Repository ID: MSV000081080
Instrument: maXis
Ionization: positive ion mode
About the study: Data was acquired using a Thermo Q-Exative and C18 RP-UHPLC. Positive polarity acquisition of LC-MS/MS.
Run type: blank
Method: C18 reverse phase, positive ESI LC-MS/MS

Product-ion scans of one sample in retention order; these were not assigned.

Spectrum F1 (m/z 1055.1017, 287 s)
# mz	I
84.083	30
120.082	74
128.107	26
129.103	100
149.076	24
166.070	26
177.102	32
186.088	24
201.125	29
221.133	46
243.136	23
260.110	35
260.204	24
330.174	30
389.249	28
692.367	24
692.880	23
821.435	27
935.471	26
1008.521	31
1009.513	29
1051.554	24

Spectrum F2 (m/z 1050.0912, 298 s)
# mz	I
84.082	43
110.072	45
120.083	65
121.088	27
129.104	100
130.109	27
184.116	29
186.093	63
201.127	32
240.129	37
297.159	32
315.132	33
538.297	29
653.664	27
692.372	45
743.371	43
870.467	41
913.434	28
935.513	33
993.480	27
1008.515	31
1029.038	30

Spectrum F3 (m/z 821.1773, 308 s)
# mz	I
84.048	51
84.081	43
102.058	43
120.083	100
129.106	70
136.078	31
169.065	62
177.104	30
183.115	62
187.072	33
198.085	29
201.126	64
221.131	58
241.082	39
315.127	37
372.230	29
389.256	29
399.235	29
510.302	29
554.796	29
658.342	30
756.894	39

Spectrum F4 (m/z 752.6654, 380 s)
# mz	I
84.084	31
86.099	28
129.105	24
159.091	26
200.104	60
201.127	97
203.088	29
213.073	28
228.168	30
229.121	49
231.080	100
232.083	33
244.096	77
286.142	46
298.110	29
300.186	25
341.131	40
357.188	25
358.170	24
456.153	41
457.141	25
474.164	51

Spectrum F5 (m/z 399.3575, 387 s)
# mz	I
123.124	5
137.135	4
175.940	7
217.156	4
229.875	5
239.238	6
270.917	4
275.976	4
277.905	5
284.262	6
294.870	4
296.295	100
297.297	24
298.307	6
311.191	4
312.837	4
331.233	4
337.876	4
347.862	4
351.937	5
368.878	6
380.322	12

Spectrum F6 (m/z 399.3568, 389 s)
# mz	I
163.948	10
174.913	10
176.907	10
194.904	10
283.897	9
288.925	9
290.891	10
291.909	10
292.899	9
296.295	100
297.297	23
311.188	13
312.200	15
317.882	11
340.090	9
343.383	11
347.215	14
351.967	9
357.343	10
365.119	10
379.314	18
380.322	11

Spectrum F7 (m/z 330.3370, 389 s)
# mz	I
106.089	12
107.055	6
108.092	7
134.946	6
135.117	7
160.117	6
165.114	13
178.991	6
207.118	7
223.928	6
248.942	6
260.929	6
261.923	11
267.057	7
269.910	7
274.930	8
289.146	6
290.894	7
297.139	7
307.906	11
312.334	14
330.336	100

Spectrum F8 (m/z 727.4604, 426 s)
# mz	I
394.184	6
397.359	8
431.211	7
468.764	7
488.262	7
489.805	8
515.755	7
516.789	6
529.337	6
533.958	6
536.787	8
547.097	6
556.797	8
575.724	6
579.254	7
606.891	6
617.279	6
618.756	8
630.716	6
665.773	7
704.747	9
727.457	100

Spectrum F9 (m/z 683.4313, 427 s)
# mz	I
89.931	6
117.057	6
228.136	6
288.935	5
320.681	7
321.229	6
366.724	5
380.991	5
390.364	6
402.201	5
412.956	5
417.830	6
419.246	7
456.820	5
493.932	5
501.431	5
527.103	5
559.785	6
605.081	6
612.748	5
636.064	6
683.435	100

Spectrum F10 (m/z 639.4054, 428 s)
# mz	I
164.925	4
199.157	4
217.074	4
248.960	4
271.156	4
288.925	4
297.047	4
301.139	9
330.390	4
335.183	4
335.388	4
341.220	4
357.235	5
414.833	5
459.833	4
487.801	4
512.459	4
514.577	4
553.306	5
576.740	4
621.464	4
639.407	100

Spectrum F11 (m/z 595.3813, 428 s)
# mz	I
99.063	6
113.063	6
166.907	5
171.075	6
287.143	5
292.266	5
297.242	6
298.141	6
301.138	5
301.897	6
313.872	5
314.208	5
315.183	10
322.881	5
355.174	5
376.023	5
419.189	6
462.832	5
466.928	6
509.280	7
533.122	5
595.384	100

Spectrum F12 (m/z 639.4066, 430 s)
# mz	I
193.165	5
227.125	4
300.887	5
333.882	4
339.224	7
341.025	5
357.228	7
358.238	5
359.235	5
359.266	6
375.237	5
385.927	6
407.898	5
420.178	5
435.142	6
443.040	5
451.756	5
479.786	4
504.963	5
573.856	4
629.309	6
639.406	100

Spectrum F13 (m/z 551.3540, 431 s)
# mz	I
156.078	10
213.114	5
250.943	5
274.218	5
276.134	5
283.102	5
286.180	5
317.088	5
323.253	5
342.091	5
345.179	5
345.233	9
353.188	5
357.235	9
416.255	5
437.191	6
462.031	7
465.234	7
487.195	5
496.112	5
519.345	5
551.354	100

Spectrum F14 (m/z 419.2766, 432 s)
# mz	I
129.099	9
173.136	15
182.057	8
189.048	8
195.060	8
243.095	8
276.987	9
290.901	7
293.824	8
320.158	8
321.204	12
325.207	8
336.911	9
339.220	34
357.229	19
358.236	12
359.865	8
375.241	9
393.195	10
399.343	8
417.244	14
419.277	100

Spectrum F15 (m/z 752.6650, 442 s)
# mz	I
84.082	24
86.098	42
101.073	26
129.105	48
159.092	22
187.147	27
201.126	54
209.094	27
213.071	40
229.117	27
230.094	28
231.081	100
243.143	30
244.092	54
248.108	31
286.139	47
298.101	32
315.127	38
357.178	25
456.157	26
474.161	44
587.248	25

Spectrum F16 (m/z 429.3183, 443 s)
# mz	I
230.928	9
236.086	10
269.091	9
283.888	11
288.685	11
289.077	12
300.882	9
303.125	9
311.292	9
311.885	11
322.210	11
324.321	17
325.146	10
325.327	12
330.885	18
343.869	10
357.320	11
381.134	9
393.185	10
395.127	10
406.345	10
429.319	100

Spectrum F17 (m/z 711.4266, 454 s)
# mz	I
116.080	10
159.969	9
171.117	11
189.087	10
255.064	10
267.908	11
300.249	10
306.095	10
315.144	9
363.082	9
390.856	10
396.179	10
405.276	9
410.854	9
415.781	10
437.192	10
456.794	10
463.228	9
491.267	9
625.918	9
649.709	9
711.430	100

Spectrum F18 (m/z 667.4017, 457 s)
# mz	I
357.880	15
369.821	12
379.189	12
397.969	10
399.243	12
407.187	12
426.834	11
439.148	10
468.793	10
474.107	12
486.791	10
497.242	12
509.731	10
510.795	11
528.157	12
530.462	11
538.768	16
548.390	10
557.149	11
593.754	12
622.034	14
667.402	100

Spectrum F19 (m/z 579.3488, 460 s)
# mz	I
87.100	8
240.138	7
260.089	8
303.149	8
311.251	12
313.220	13
322.874	11
323.875	8
327.207	7
339.156	7
355.055	7
357.223	7
372.917	8
421.128	7
423.801	7
428.833	7
454.791	8
518.789	8
546.898	8
576.422	16
577.407	7
579.349	100

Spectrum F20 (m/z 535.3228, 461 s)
# mz	I
90.978	9
127.043	8
131.911	6
155.034	7
158.965	8
170.054	7
218.934	8
221.031	7
262.924	7
303.138	6
310.906	7
343.224	8
356.224	8
370.720	7
375.092	7
401.184	7
409.183	19
420.977	6
453.071	6
459.347	7
529.488	7
535.325	100

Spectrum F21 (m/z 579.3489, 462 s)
# mz	I
129.106	15
246.907	15
285.176	19
301.142	38
303.184	25
304.190	14
311.257	13
312.883	15
329.880	13
334.253	16
370.379	16
384.834	14
441.184	13
458.814	15
462.454	13
462.818	13
468.781	15
493.239	20
519.404	13
576.422	30
577.419	20
579.351	100

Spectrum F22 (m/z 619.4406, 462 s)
# mz	I
204.974	9
246.916	9
249.912	8
289.943	8
290.926	11
291.940	9
331.956	18
351.959	13
393.971	23
395.969	17
411.977	9
413.974	18
415.974	15
455.987	34
456.989	9
475.994	27
477.987	24
478.990	9
540.007	100
541.003	9
558.016	41
619.444	16

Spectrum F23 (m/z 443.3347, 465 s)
# mz	I
96.090	9
135.004	10
136.062	9
141.961	9
154.940	9
204.892	8
212.923	9
218.935	16
230.925	11
236.092	11
247.038	9
247.063	9
267.170	8
282.183	10
285.174	9
303.180	8
357.242	8
360.190	8
385.177	10
404.224	9
410.242	8
443.335	100

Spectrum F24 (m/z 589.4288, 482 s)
# mz	I
94.893	10
149.104	10
160.928	10
177.076	7
200.925	9
207.052	9
286.036	9
302.139	10
315.215	8
331.048	8
335.180	8
336.109	8
373.231	8
377.039	9
385.193	8
390.858	9
483.009	8
524.254	8
540.112	10
568.899	7
582.763	8
589.429	100

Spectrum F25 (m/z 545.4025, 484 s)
# mz	I
98.100	8
162.138	7
204.062	7
218.935	7
231.215	9
242.922	8
244.968	8
251.041	7
283.122	9
298.882	8
299.192	7
344.843	7
366.788	7
367.165	7
408.978	7
482.298	8
488.455	9
499.261	8
528.469	7
542.490	7
542.948	8
545.402	100

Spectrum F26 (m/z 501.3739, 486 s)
# mz	I
79.053	9
129.074	8
134.105	7
149.099	7
158.971	9
184.069	9
191.068	9
226.957	10
229.007	7
232.074	8
239.055	9
260.246	8
278.903	11
302.893	7
362.930	8
367.184	8
371.298	8
391.355	7
404.884	9
422.810	8
438.832	7
501.374	100

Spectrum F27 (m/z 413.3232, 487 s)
# mz	I
83.089	8
97.069	7
145.104	5
148.988	5
200.120	5
208.109	6
211.065	5
222.911	9
239.138	8
289.185	5
289.814	7
313.200	11
327.207	5
331.214	6
340.887	5
351.251	6
360.269	6
363.290	6
369.179	6
371.177	6
373.177	6
413.324	100

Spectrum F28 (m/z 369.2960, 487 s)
# mz	I
73.927	9
109.112	12
111.114	9
163.114	9
173.043	8
200.934	8
241.113	8
245.126	9
256.889	8
291.098	11
311.193	8
321.090	11
324.326	24
325.275	10
325.379	11
326.808	11
327.227	22
328.234	11
329.238	8
338.325	9
355.954	9
369.297	100

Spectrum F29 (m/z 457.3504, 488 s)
# mz	I
174.992	7
218.217	9
218.890	10
222.914	8
232.174	8
291.111	11
293.252	8
300.903	9
311.116	8
320.005	9
321.234	7
323.249	7
326.222	7
361.243	7
373.838	9
412.831	8
413.251	8
418.200	8
454.450	9
455.469	9
455.533	7
457.349	100

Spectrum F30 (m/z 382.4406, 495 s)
# mz	I
107.968	4
113.036	4
135.094	4
145.042	4
173.787	4
186.221	5
187.132	6
190.053	4
190.100	4
212.241	4
214.255	16
214.970	4
217.080	4
234.172	7
241.276	5
242.290	6
267.947	4
279.953	4
294.875	4
331.222	4
339.222	4
382.440	100

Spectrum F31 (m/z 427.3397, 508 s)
# mz	I
95.089	6
135.119	7
167.081	6
185.082	6
226.042	5
231.124	7
239.104	7
244.874	6
267.170	5
273.192	7
293.201	7
306.279	6
324.324	7
325.318	6
339.210	11
357.128	6
360.869	6
365.210	6
380.238	8
425.189	6
425.284	12
427.337	100

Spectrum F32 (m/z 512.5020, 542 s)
# mz	I
88.078	7
118.866	5
133.071	5
174.075	5
184.888	6
225.140	5
228.235	16
248.224	5
256.265	100
257.269	15
264.153	6
274.270	11
283.263	53
284.266	11
285.293	5
311.292	8
322.320	5
367.203	4
445.222	5
466.236	5
496.205	5
512.501	46

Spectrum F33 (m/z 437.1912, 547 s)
# mz	I
148.983	10
177.062	10
184.890	11
199.008	9
202.079	9
214.259	9
225.113	12
242.073	11
242.284	9
253.048	10
257.265	11
287.113	9
303.118	9
322.242	10
370.931	10
388.352	23
393.213	10
414.391	12
421.153	12
434.362	12
435.337	18
437.190	100

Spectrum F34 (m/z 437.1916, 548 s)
# mz	I
109.105	28
147.120	17
148.091	26
162.997	27
164.930	24
165.131	19
181.165	17
182.943	26
184.904	22
186.225	20
188.036	17
214.082	17
226.933	24
242.284	36
251.076	17
270.317	25
303.121	21
329.234	18
392.236	18
394.353	17
435.206	24
437.192	100

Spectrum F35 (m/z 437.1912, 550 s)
# mz	I
175.147	42
184.886	65
211.120	46
214.254	32
222.918	28
230.143	39
233.072	31
233.196	31
250.223	37
268.289	28
270.317	52
287.106	32
296.879	29
320.119	29
327.231	30
345.186	32
355.219	28
377.306	28
431.088	28
435.192	35
435.383	38
437.194	100

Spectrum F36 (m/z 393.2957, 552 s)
# mz	I
46.976	10
90.982	13
111.083	10
123.124	12
136.062	9
149.026	100
150.030	10
151.028	10
188.090	12
189.051	11
191.090	10
202.897	12
203.909	9
267.063	11
272.129	10
281.171	13
321.130	10
349.168	9
349.237	12
353.263	10
391.288	9
393.298	68

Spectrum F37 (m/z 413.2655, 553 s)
# mz	I
91.056	8
119.093	7
121.105	8
133.098	7
144.930	7
166.188	7
171.005	8
189.015	16
207.026	7
207.092	6
214.259	6
285.989	7
298.110	7
301.143	54
302.146	14
310.307	7
315.137	7
337.108	7
351.251	9
410.466	14
411.341	12
413.264	100

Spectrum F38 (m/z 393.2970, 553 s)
# mz	I
107.088	6
115.059	5
123.046	4
124.089	4
149.025	100
150.027	15
158.970	6
163.104	5
199.033	4
241.051	5
255.058	5
260.121	5
262.863	5
294.854	5
300.214	5
323.253	5
345.171	5
347.102	4
349.232	7
391.217	5
391.382	5
393.300	12

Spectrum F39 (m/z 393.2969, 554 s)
# mz	I
116.055	8
119.881	8
149.025	100
149.061	7
150.028	8
152.081	7
153.134	11
171.124	8
189.019	8
200.976	10
201.165	8
213.010	9
259.125	8
281.172	20
282.826	8
294.756	11
323.167	8
349.236	12
357.171	8
391.211	12
391.316	8
393.299	18

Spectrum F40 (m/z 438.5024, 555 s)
# mz	I
109.105	7
121.100	5
131.054	5
149.021	11
154.159	5
186.219	6
214.255	12
226.799	6
228.085	6
243.288	14
270.064	8
270.311	7
301.145	6
304.896	5
306.666	5
313.203	6
323.110	7
363.146	5
373.236	6
425.214	5
434.301	5
438.503	100

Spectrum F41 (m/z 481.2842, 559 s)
# mz	I
115.076	9
177.084	8
184.887	32
187.040	8
191.038	9
201.064	9
201.095	9
217.235	9
220.999	11
222.914	11
226.263	9
255.054	8
262.868	11
300.890	8
343.219	8
345.234	8
346.253	8
347.814	9
410.355	8
432.360	9
435.267	9
481.284	100

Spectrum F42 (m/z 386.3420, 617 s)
# mz	I
91.054	12
158.962	14
161.130	15
163.008	9
184.892	9
213.986	9
219.200	9
221.046	9
227.188	11
228.930	9
254.169	8
255.112	10
273.166	8
281.019	9
290.088	10
295.169	10
301.242	10
327.107	9
342.205	9
354.276	8
384.250	11
386.341	100

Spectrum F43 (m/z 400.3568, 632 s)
# mz	I
104.994	7
136.094	7
149.931	7
154.132	6
160.079	6
163.002	6
163.991	6
172.134	10
205.043	7
213.161	6
228.199	6
233.073	16
267.118	6
278.193	6
284.257	15
315.169	7
343.216	6
347.324	6
355.215	6
384.320	7
398.341	7
400.356	100

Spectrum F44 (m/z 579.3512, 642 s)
# mz	I
82.944	12
86.108	15
155.108	10
155.160	12
158.965	11
162.909	10
174.937	9
221.004	13
235.097	11
236.976	9
241.048	9
299.158	9
304.827	11
327.223	14
336.116	14
373.224	11
399.041	11
433.137	9
446.158	11
568.141	10
577.416	10
579.347	100

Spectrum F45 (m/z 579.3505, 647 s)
# mz	I
107.966	13
152.103	15
176.011	18
178.978	12
185.883	13
199.064	11
203.095	18
260.737	15
267.054	12
275.115	13
315.191	12
327.223	14
329.203	13
331.950	12
344.227	17
344.987	13
372.944	13
382.118	15
476.149	11
535.314	12
577.328	12
579.349	100

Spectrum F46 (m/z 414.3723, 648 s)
# mz	I
90.977	9
133.062	10
145.074	9
147.114	11
167.141	10
189.025	9
192.043	11
201.112	10
210.116	9
225.278	10
227.141	9
231.164	9
235.149	9
245.062	10
327.233	10
341.173	9
345.234	11
367.257	10
369.262	13
398.351	10
405.945	9
414.374	100

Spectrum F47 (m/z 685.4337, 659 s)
# mz	I
129.909	10
156.078	12
158.965	8
191.908	10
215.997	8
216.922	9
231.064	10
233.081	9
261.106	13
261.270	9
263.908	10
313.013	8
330.253	9
337.189	9
347.010	8
356.998	8
411.207	11
417.229	8
612.158	8
655.819	12
669.678	9
685.437	100

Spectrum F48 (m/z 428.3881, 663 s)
# mz	I
90.979	5
147.135	5
153.021	4
158.971	6
174.987	4
176.978	6
246.012	4
255.056	7
256.062	4
259.125	5
272.178	5
291.115	5
293.210	8
321.868	4
325.208	4
329.235	4
335.159	5
345.180	5
361.078	5
375.197	6
413.232	5
428.388	100

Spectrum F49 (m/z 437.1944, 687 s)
# mz	I
90.978	17
133.000	13
138.131	15
156.968	13
163.001	22
169.003	13
171.999	13
177.001	13
198.991	13
204.062	14
207.029	13
231.096	14
233.002	14
253.026	13
299.137	13
300.014	13
327.227	16
353.150	12
401.192	15
404.284	13
417.692	15
437.194	100

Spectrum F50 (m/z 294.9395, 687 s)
# mz	I
91.984	11
97.952	12
100.962	12
107.049	10
115.966	100
116.970	30
117.962	64
119.957	21
120.958	11
126.971	11
129.966	14
133.974	27
135.083	11
145.105	12
147.116	10
157.086	11
158.966	20
171.111	11
203.016	11
203.095	10
224.952	12
229.971	11

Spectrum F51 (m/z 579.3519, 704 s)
# mz	I
155.074	9
171.122	9
178.917	10
195.132	12
255.057	10
256.135	8
271.743	10
283.102	8
295.002	8
327.226	10
343.230	11
344.224	11
369.069	9
373.235	11
374.247	10
379.224	8
389.294	10
395.286	10
443.179	10
533.357	11
576.412	9
579.352	100

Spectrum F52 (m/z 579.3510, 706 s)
# mz	I
90.979	13
158.965	19
175.000	10
183.062	10
212.048	9
236.927	11
241.039	9
279.053	8
287.167	11
299.117	10
300.904	9
301.760	10
315.145	10
327.228	16
329.239	9
343.229	9
363.124	8
373.228	12
373.234	20
427.152	10
489.120	10
579.352	100

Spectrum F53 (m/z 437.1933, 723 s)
# mz	I
84.085	22
90.977	28
135.007	14
158.968	11
163.005	12
184.990	12
191.024	11
195.846	11
213.016	11
257.100	12
259.096	12
270.142	11
273.127	11
300.149	11
301.221	11
303.132	21
304.074	11
322.028	12
325.210	15
356.183	11
435.318	12
437.194	100

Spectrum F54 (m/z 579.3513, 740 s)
# mz	I
90.979	11
129.160	11
146.911	12
161.022	12
163.008	12
198.994	12
200.241	12
227.102	12
229.074	11
243.102	16
277.140	11
292.148	13
310.935	14
319.223	13
322.100	12
346.873	11
398.831	13
401.233	12
421.145	13
432.286	13
456.906	11
579.351	100

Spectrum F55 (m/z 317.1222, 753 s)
# mz	I
82.073	14
102.971	15
107.058	13
118.971	19
123.084	13
123.118	13
133.932	23
147.015	18
151.944	16
153.942	13
169.954	15
171.960	16
177.018	13
233.856	13
247.214	13
251.866	15
269.183	14
271.122	12
290.218	15
315.192	25
315.272	16
317.120	100

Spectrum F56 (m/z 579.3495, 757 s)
# mz	I
145.059	15
169.088	13
203.097	12
213.006	23
213.936	21
216.062	13
228.036	13
233.071	12
241.062	13
252.087	13
260.075	13
281.965	12
327.222	18
344.214	12
391.055	13
410.285	14
415.285	15
441.015	15
456.759	12
465.043	13
577.321	15
579.347	100

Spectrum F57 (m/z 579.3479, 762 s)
# mz	I
143.045	9
155.030	12
168.046	10
206.877	9
227.164	11
233.071	9
236.966	9
259.131	9
278.199	10
327.230	11
328.221	10
332.133	9
343.113	9
373.222	11
374.226	9
383.240	9
409.143	9
442.872	9
445.063	12
576.414	15
577.399	14
579.349	100

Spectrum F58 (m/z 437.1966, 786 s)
# mz	I
121.101	9
127.088	10
135.002	11
155.042	11
158.969	18
163.001	12
218.991	9
231.077	10
235.028	9
239.061	10
259.119	9
267.109	11
283.132	9
301.132	9
303.125	9
304.123	10
327.231	9
389.207	9
398.300	9
421.264	11
435.322	15
437.193	100

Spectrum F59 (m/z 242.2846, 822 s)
# mz	I
100.115	28
101.116	11
102.123	12
112.108	10
128.148	20
130.157	30
142.161	100
143.164	20
145.071	10
157.085	12
160.092	15
178.959	9
184.205	35
186.225	21
187.230	9
198.225	10
199.232	10
202.874	10
210.886	9
214.155	11
224.148	12
242.288	71

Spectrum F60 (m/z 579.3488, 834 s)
# mz	I
90.980	11
93.072	15
155.035	10
158.964	12
199.055	14
221.004	17
221.152	14
227.086	14
255.057	10
275.098	12
279.019	12
298.154	11
323.191	9
369.198	11
375.050	11
388.175	10
411.172	10
443.150	9
444.147	14
444.211	10
577.379	9
579.349	100

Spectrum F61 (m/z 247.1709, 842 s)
# mz	I
107.063	11
124.091	100
125.093	7
148.090	25
165.116	9

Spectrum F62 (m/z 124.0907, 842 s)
# mz	I
55.021	6
59.085	9
81.048	14
83.063	21
94.070	6
107.064	19
108.061	11
108.992	10
118.900	9
122.084	8
122.100	7
124.091	100

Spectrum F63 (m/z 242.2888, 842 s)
# mz	I
87.895	5
100.115	48
101.077	5
101.117	5
112.050	5
113.967	4
118.076	5
124.090	11
128.148	12
130.164	12
142.163	92
143.167	9
147.098	5
148.091	5
158.103	5
173.096	8
184.209	31
186.225	55
197.108	5
199.221	7
227.129	7
242.287	100
